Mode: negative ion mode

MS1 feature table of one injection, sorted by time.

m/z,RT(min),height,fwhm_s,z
128.927,7.37,5.1e0,4,-
125.876,7.37,1.6e1,6,-
162.985,7.37,1.2e1,6,-
162.981,7.38,1.2e1,4,-
112.986,7.39,7.1e0,6,-
141.868,7.39,3.0e0,9,-
188.853,7.41,6.1e0,6,-
103.918,7.42,1.8e1,5,-
125.928,7.42,1.1e1,2,-
173.866,7.42,1.4e1,2,-
136.892,7.42,9.1e0,4,-
122.899,7.42,6.1e0,5,-
217.872,7.43,1.0e1,4,-
174.875,7.44,1.7e1,4,-
145.930,7.45,1.3e1,4,-
146.935,7.46,2.2e1,8,-
102.950,7.48,2.7e1,5,-
173.875,7.48,9.8e0,4,-
112.987,7.48,7.1e0,8,-
159.861,7.48,4.1e0,8,-
144.920,7.49,1.7e1,5,-
125.928,7.49,1.3e1,5,-
458.156,7.49,7.7e0,3,-
118.933,7.50,1.1e1,8,-
190.932,7.50,7.1e0,4,-
112.983,7.50,6.1e0,6,-
174.878,7.51,1.5e1,4,-
352.843,7.52,8.1e0,3,-
104.927,7.52,5.1e0,4,-
115.919,7.53,4.0e1,16,-
102.948,7.53,3.3e1,23,-
118.995,7.53,5.1e0,7,-
162.893,7.54,6.1e0,4,-
263.849,7.54,4.1e0,3,-
127.870,7.55,1.3e1,13,-
173.869,7.56,1.8e1,7,-
152.902,7.56,4.1e0,4,-
134.993,7.57,8.1e0,5,-
178.981,7.57,8.1e0,4,-
122.895,7.57,6.0e0,5,-
125.874,7.58,2.1e1,12,-
103.925,7.58,1.3e1,5,-
329.228,7.59,1.2e1,4,-
104.933,7.59,6.1e0,7,-
190.928,7.59,6.1e0,6,-
225.900,7.59,3.0e0,5,-
117.928,7.60,2.5e1,33,-
173.874,7.60,1.4e1,3,-
134.896,7.60,1.1e1,7,-
101.937,7.61,1.1e1,5,-
145.930,7.62,1.6e1,7,-
378.772,7.62,8.1e0,6,-
162.987,7.63,1.3e1,7,-
707.307,7.64,5.2e0,4,-
229.015,7.64,4.1e0,3,-
217.859,7.65,1.0e1,3,-
144.922,7.66,1.5e1,4,-
125.929,7.66,1.1e1,9,-
183.012,7.66,1.0e1,7,-
100.932,7.68,2.7e1,17,-
146.935,7.69,1.4e1,7,-
114.933,7.69,9.1e0,5,-
146.940,7.70,1.8e1,4,-
206.972,7.70,1.8e1,4,-
144.926,7.70,1.4e1,7,-
122.897,7.70,6.1e0,4,-
145.931,7.71,1.3e1,3,-
172.851,7.72,1.3e1,4,-
143.863,7.72,5.1e0,3,-
183.016,7.75,1.3e1,4,-
178.988,7.76,9.1e0,3,-
162.981,7.77,1.4e1,6,-
118.991,7.79,8.1e0,5,-
155.873,7.79,6.1e0,7,-
162.842,7.79,6.1e0,3,-
103.920,7.80,1.8e1,35,-
146.941,7.81,1.9e1,5,-
144.922,7.81,1.6e1,7,-
134.896,7.81,1.4e1,7,-
134.988,7.81,8.1e0,5,-
134.992,7.82,7.6e0,5,-
101.941,7.83,9.1e0,4,-
183.015,7.85,1.2e1,4,-
135.901,7.86,1.2e1,5,-
187.846,7.88,1.0e1,4,-
102.949,7.89,3.7e1,7,-
101.939,7.90,1.0e1,3,-
195.816,7.90,3.0e0,5,-
206.968,7.92,1.6e1,8,-
146.934,7.93,1.4e1,3,-
125.876,7.94,2.0e1,14,-
145.928,7.96,2.0e1,9,-
134.891,7.97,1.5e1,5,-
123.904,7.98,8.4e0,11,-
679.025,8.00,1.0e1,4,-
531.291,8.00,9.1e0,3,-
188.858,8.00,5.1e0,5,-
125.928,8.01,1.6e1,7,-
188.852,8.01,7.8e0,5,-
134.984,8.02,8.5e0,5,-
